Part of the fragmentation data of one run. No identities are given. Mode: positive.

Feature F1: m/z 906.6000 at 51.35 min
233.2393 7, 339.2862 8, 340.8315 19, 355.1956 33, 372.2459 9, 429.1283 42, 453.3762 7, 458.2767 7, 546.4063 6, 564.5016 13, 582.6262 33, 601.6332 30, 602.4136 8, 605.6343 7, 631.8513 8, 646.6914 27, 700.5248 6, 705.6031 7, 731.6753 8, 750.6504 12, 759.6129 8, 787.6660 7, 788.6816 13, 789.7046 15, 847.8077 15, 848.7711 69, 858.5474 14, 860.9670 13, 870.7557 14, 871.8103 10, 873.0581 12, 874.8656 15, 879.0206 7, 887.7213 23, 888.7115 100, 889.5424 55

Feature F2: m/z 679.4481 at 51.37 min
184.0732 100, 185.0768 14, 439.2033 4, 455.1980 2, 495.2654 7, 511.2605 21, 551.3295 2, 567.3228 17, 623.3851 5

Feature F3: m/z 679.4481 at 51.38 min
184.0753 16, 185.0256 3, 567.4034 16, 607.4683 4, 623.4741 100, 624.4407 3, 661.6473 2

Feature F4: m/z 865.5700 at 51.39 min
339.4181 7, 521.8143 7, 522.7418 9, 525.4434 7, 527.3746 19, 529.3120 8, 552.8873 22, 603.7777 12, 604.7597 13, 605.7206 41, 608.5649 8, 609.5402 11, 614.9858 11, 630.5359 7, 642.6693 7, 661.7029 9, 716.9147 8, 733.6654 12, 734.6711 41, 748.8325 6, 750.6912 7, 753.6412 7, 758.7362 7, 771.5847 8, 777.4507 7, 788.8495 11, 805.8467 22, 806.8191 16, 807.8213 24, 828.3217 6, 829.8870 7, 833.8641 7, 845.6941 7, 847.8628 100, 848.7556 13, 857.1509 7

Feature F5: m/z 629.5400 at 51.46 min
265.3331 3, 271.3222 4, 272.2604 8, 273.3419 5, 291.3256 2, 339.3053 56, 340.3127 100, 341.3223 76, 347.4171 5, 517.5294 4, 571.5467 2, 611.5977 18, 612.6931 3

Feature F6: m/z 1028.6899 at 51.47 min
283.3044 8, 426.2973 8, 486.2546 4, 521.6376 9, 522.6282 22, 523.6293 9, 540.6195 7, 564.7287 6, 578.6565 6, 606.0444 5, 607.5602 5, 608.4539 5, 629.8900 5, 652.5643 5, 657.4733 5, 666.4904 5, 668.5370 7, 788.8241 5, 790.6592 6, 809.6576 6, 848.5482 7, 856.6875 7, 864.7101 6, 865.8225 8, 866.9252 21, 869.8293 6, 901.9531 5, 910.8219 14, 926.6897 10, 969.2423 4, 970.9435 6, 979.0267 6, 992.3113 6, 996.6512 6, 1010.2863 19, 1010.9586 100

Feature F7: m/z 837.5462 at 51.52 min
184.0200 13, 357.2177 8, 388.4197 5, 484.3179 7, 539.4476 5, 551.4829 6, 577.7373 15, 578.7207 11, 628.7322 5, 649.7863 5, 652.7230 79, 663.6821 5, 664.6116 5, 665.6487 5, 677.6426 7, 678.6919 14, 679.5995 5, 704.9518 6, 705.6768 21, 706.6355 100, 707.6393 15, 708.4657 5, 720.6744 10, 723.5817 11, 725.8186 5, 762.3186 11, 768.1068 8, 778.8035 35, 779.8167 12, 789.7529 6, 791.6476 6, 801.6592 7, 802.6565 10, 819.1963 6, 819.8059 42, 837.5582 61

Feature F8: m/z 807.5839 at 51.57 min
95.0171 3, 131.9969 3, 145.0472 2, 155.8293 2, 184.0732 100, 185.0771 26, 186.0774 11, 258.1270 10, 355.3710 6, 356.1041 95, 357.1072 77, 399.0062 3, 434.4075 3, 652.5097 4

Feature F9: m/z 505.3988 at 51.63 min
161.0942 2, 207.1351 4, 210.0444 7, 221.1480 12, 225.2616 3, 238.1215 8, 283.2645 2, 295.3126 5, 333.8493 5, 337.4165 6, 359.4457 2, 362.4418 2, 375.6786 5, 383.4144 7, 385.3353 20, 386.4326 7, 405.4697 3, 417.1811 2, 421.8525 11, 431.2405 4, 445.4359 5, 447.5473 6, 450.4267 3, 460.4244 7, 461.4541 27, 463.4341 3, 469.3622 15, 470.3445 5, 477.4960 7, 487.5386 100, 488.4773 20, 490.9228 4, 496.4664 4, 497.0684 6

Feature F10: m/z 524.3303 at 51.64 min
117.1329 7, 167.0929 6, 207.1260 3, 221.1698 12, 227.2074 3, 233.1143 7, 253.2520 3, 258.1545 2, 268.2845 4, 269.2988 2, 311.0569 11, 323.2797 4, 325.0990 8, 326.2467 2, 339.3185 4, 351.3126 4, 352.2573 3, 366.4519 2, 367.8000 2, 387.4187 3, 401.2109 5, 402.2632 11, 411.0315 3, 426.4304 2, 429.2558 100, 477.3321 2, 478.5248 5, 479.8682 3, 488.4685 4, 489.3969 3, 493.6770 2, 494.5765 2, 496.5490 6, 505.7048 26, 506.5629 63, 507.4149 37

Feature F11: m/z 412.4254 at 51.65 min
98.0553 11, 111.0437 15, 171.0050 11, 184.0719 17, 189.0155 23, 234.2026 8, 261.7937 9, 277.3287 9, 300.3093 12, 301.1400 100, 339.3461 45, 352.3988 10, 395.4076 92, 395.7373 9, 396.6550 9

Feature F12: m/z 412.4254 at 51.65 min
129.1119 4, 139.0906 2, 167.1564 2, 194.2102 2, 231.1857 2, 255.2922 6, 269.2351 7, 301.2627 10, 303.2707 2, 309.3483 4, 313.3861 4, 329.3597 3, 335.3223 2, 354.4200 4, 355.4175 4, 371.2821 2, 379.3811 3, 385.4073 3, 395.4517 100, 396.4710 17, 403.7618 2, 404.8596 3

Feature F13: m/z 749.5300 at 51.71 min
184.0682 100, 185.0130 18, 186.1085 7, 342.1530 2, 366.3953 4, 473.7170 3, 496.4450 7, 497.5170 4, 531.4670 2, 564.6216 17, 577.6014 16, 582.4772 3, 607.6752 2, 630.6652 4, 637.5194 3, 651.8044 2, 661.6636 10, 689.6173 3, 690.7098 29, 691.8088 6, 693.5925 7, 705.9807 2, 713.6813 3, 730.5648 5, 731.7417 28, 732.7782 7, 733.6250 3

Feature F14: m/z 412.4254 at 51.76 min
113.0682 8, 130.1735 12, 161.1971 6, 162.0770 6, 176.0875 9, 184.1139 10, 189.1877 4, 204.1758 4, 210.2528 8, 213.0679 7, 230.8520 9, 240.1895 11, 241.2918 9, 284.9823 5, 286.1446 4, 288.8410 5, 300.6977 21, 301.3159 43, 308.3443 4, 310.3549 9, 313.3121 6, 315.3434 4, 324.9555 4, 329.3898 6, 330.2010 6, 335.3159 5, 343.3873 3, 366.2350 27, 370.3839 28, 377.4507 49, 382.7762 12, 384.4431 71, 385.3572 26, 395.3628 100, 396.6996 18

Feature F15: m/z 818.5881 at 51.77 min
184.1129 25, 353.1344 4, 434.4434 4, 450.5141 4, 456.3990 4, 479.4560 5, 480.5342 4, 531.4318 5, 557.6724 5, 562.2372 4, 571.8071 5, 577.6266 12, 589.5425 4, 596.4745 5, 601.7775 6, 605.7759 8, 627.8967 5, 629.7764 4, 633.7988 100, 635.6410 12, 701.7412 4, 720.8823 17, 731.7113 3, 733.7852 15, 744.6193 10, 756.9916 4, 759.6780 18, 760.7096 17, 764.8850 5, 769.7107 4, 772.8457 9, 783.0242 5, 783.7952 4, 786.7367 12, 800.7358 47, 801.7621 8

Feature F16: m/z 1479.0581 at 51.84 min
406.0773 10, 409.8712 7, 496.0229 12, 547.8114 59, 616.5721 34, 668.1257 5, 673.3904 9, 692.8802 34, 697.6652 21, 732.0844 32, 748.9712 15, 757.8081 30, 778.5037 15, 793.8337 69, 801.7725 43, 860.9032 36, 901.7777 23, 914.6206 100, 1171.3812 22, 1215.7764 10, 1219.3297 34, 1351.2743 19, 1420.3893 57, 1432.3778 60, 1442.8960 35, 1447.7617 17, 1461.1117 67, 1469.4670 69

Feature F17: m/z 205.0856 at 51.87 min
109.1356 41, 149.0879 100, 150.1615 14, 159.1344 16, 163.1413 79, 177.2112 18, 187.0869 73, 188.1618 57, 200.2050 15

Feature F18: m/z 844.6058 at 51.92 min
97.0285 2, 184.0732 17, 252.2684 13, 256.2631 3, 264.2685 100, 282.2790 12, 504.5153 3, 520.5054 2

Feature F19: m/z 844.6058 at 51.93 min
184.0996 3, 256.2388 3, 264.2058 63, 264.9509 4, 490.5228 4, 502.5643 100, 503.5221 3, 504.5929 17, 520.5789 91, 521.6298 3, 562.4422 5, 603.6229 2, 659.6853 55, 682.6503 62, 746.7452 3, 785.8069 2, 786.7585 3, 826.7864 11

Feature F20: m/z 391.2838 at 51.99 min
71.0914 13, 113.0599 34, 148.9658 86, 166.9765 20, 251.2585 2, 261.0512 23, 279.1177 100, 373.4342 15

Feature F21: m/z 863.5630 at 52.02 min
365.3781 7, 458.5232 4, 494.7682 4, 502.5177 3, 509.5178 5, 518.1379 3, 520.4625 4, 521.6835 7, 529.7299 6, 536.6675 4, 539.7516 5, 573.4514 4, 581.4640 7, 603.6734 100, 604.8091 7, 607.6072 5, 623.5592 6, 629.3962 4, 651.3905 4, 654.7166 4, 657.5920 5, 676.7878 5, 682.6460 5, 683.8260 13, 689.5646 5, 700.7903 7, 701.7863 3, 731.6924 15, 732.7053 97, 734.2682 4, 769.7865 6, 786.6862 17, 787.8313 6, 805.8204 8, 845.6859 65, 846.6063 8

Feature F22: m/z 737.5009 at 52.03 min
91.8684 3, 106.8978 5, 107.9600 4, 118.8488 4, 121.9769 4, 133.0811 3, 168.0793 3, 168.0893 3, 184.0732 100, 185.0769 21, 186.0779 7, 352.1620 4, 500.7169 4, 539.1625 3, 554.4897 13, 639.4415 16

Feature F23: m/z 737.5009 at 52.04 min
184.0329 41, 185.0913 5, 233.1863 3, 255.2833 5, 285.2049 3, 331.3030 3, 340.2971 3, 429.2721 3, 450.5415 3, 453.2755 2, 499.1077 3, 526.1890 3, 551.7094 8, 552.7050 35, 569.6349 4, 596.6720 39, 607.5850 3, 617.6036 3, 622.9298 4, 639.5692 37, 647.6278 4, 661.6527 8, 663.7499 2, 674.8218 3, 676.6738 2, 677.6696 12, 678.5859 48, 679.5719 100, 681.6162 3, 690.7819 4, 701.7012 2, 705.5297 6, 707.5409 2, 718.8092 11, 719.6892 33, 720.6384 7

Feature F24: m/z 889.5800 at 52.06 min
203.1379 4, 283.0764 4, 287.2057 5, 289.2047 4, 343.2292 3, 366.3338 4, 468.2595 3, 525.3467 8, 581.4884 12, 603.6503 27, 604.6775 6, 607.5024 7, 627.6992 7, 628.6357 16, 629.6345 91, 647.7369 24, 756.6473 6, 757.6967 30, 758.6852 100, 788.7823 3, 797.7990 3, 808.8225 4, 813.7452 4, 815.7013 5, 830.7255 4, 831.7047 6, 832.8934 4, 843.9003 3, 845.5867 4, 853.8151 10, 860.5275 4, 861.6608 3, 871.0239 5, 871.8046 58, 872.6754 5, 878.5367 4

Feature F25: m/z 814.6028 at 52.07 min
184.0148 66, 185.0604 7, 605.7834 3, 627.8813 12, 628.7587 9, 629.6718 100, 630.8135 2, 673.7301 2, 754.7369 2, 755.8031 3, 756.7402 7, 796.7373 26, 797.8401 3

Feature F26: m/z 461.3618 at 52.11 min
83.1104 4, 85.1078 26, 99.1197 24, 113.1070 6, 141.0634 48, 149.0323 7, 155.1096 38, 250.2447 3, 251.2858 2, 289.1468 100, 303.1397 89, 307.2359 26, 321.2203 18, 399.4017 2, 415.4775 4, 443.3839 27, 444.4389 4, 452.8853 3

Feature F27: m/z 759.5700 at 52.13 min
184.0545 100, 185.0320 30, 186.0175 17, 187.0023 2, 281.1016 4, 391.4068 3, 503.1935 2, 504.2946 4, 741.7244 4

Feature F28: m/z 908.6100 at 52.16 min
269.0056 3, 283.0955 18, 287.0140 7, 296.9247 3, 343.1175 4, 357.1982 4, 429.0466 3, 430.3502 5, 431.2436 7, 542.5317 4, 571.6281 3, 575.6858 5, 577.6767 3, 584.7977 15, 603.6835 100, 604.5631 6, 606.6031 4, 610.7512 4, 623.4344 4, 648.6638 11, 649.6016 63, 653.3038 4, 667.5414 9, 778.0771 8, 814.7935 5, 820.9022 4, 832.4928 4, 847.8257 6, 848.7678 5, 849.7255 5, 850.7731 10, 863.3378 7, 874.4963 3, 876.7620 4, 890.7090 25, 891.9016 6

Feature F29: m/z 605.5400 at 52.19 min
135.1026 3, 149.1194 3, 151.0927 2, 163.1189 3, 165.1223 2, 239.2653 2, 245.2566 2, 247.2540 4, 248.2160 4, 263.2190 4, 264.2261 3, 265.2119 22, 266.2344 18, 267.3212 7, 268.3272 4, 274.2998 3, 291.2639 4, 292.2605 5, 319.2458 4, 320.2675 7, 321.2852 8, 322.2758 8, 323.3330 3, 341.3810 3, 342.3098 2, 347.2935 3, 348.4000 7, 349.4236 2, 493.3132 3, 530.6213 8, 531.5771 6, 549.3417 100, 550.4536 2, 587.5905 6

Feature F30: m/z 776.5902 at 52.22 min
184.0555 61, 184.7933 4, 522.4575 5, 556.6989 36, 577.6412 16, 591.5678 22, 593.5548 6, 716.6956 4, 717.6858 32, 718.6979 100, 758.6201 23, 759.6699 6

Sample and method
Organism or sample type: Homo sapiens
MS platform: LTQ Orbitrap Velos
Extract: MPLEx chloroform/methanol, lipid phase
Material: primary human airway epithelial cells
Method: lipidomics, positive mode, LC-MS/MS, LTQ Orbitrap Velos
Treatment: icMERS-CoV infection
Time: 12 h
Project: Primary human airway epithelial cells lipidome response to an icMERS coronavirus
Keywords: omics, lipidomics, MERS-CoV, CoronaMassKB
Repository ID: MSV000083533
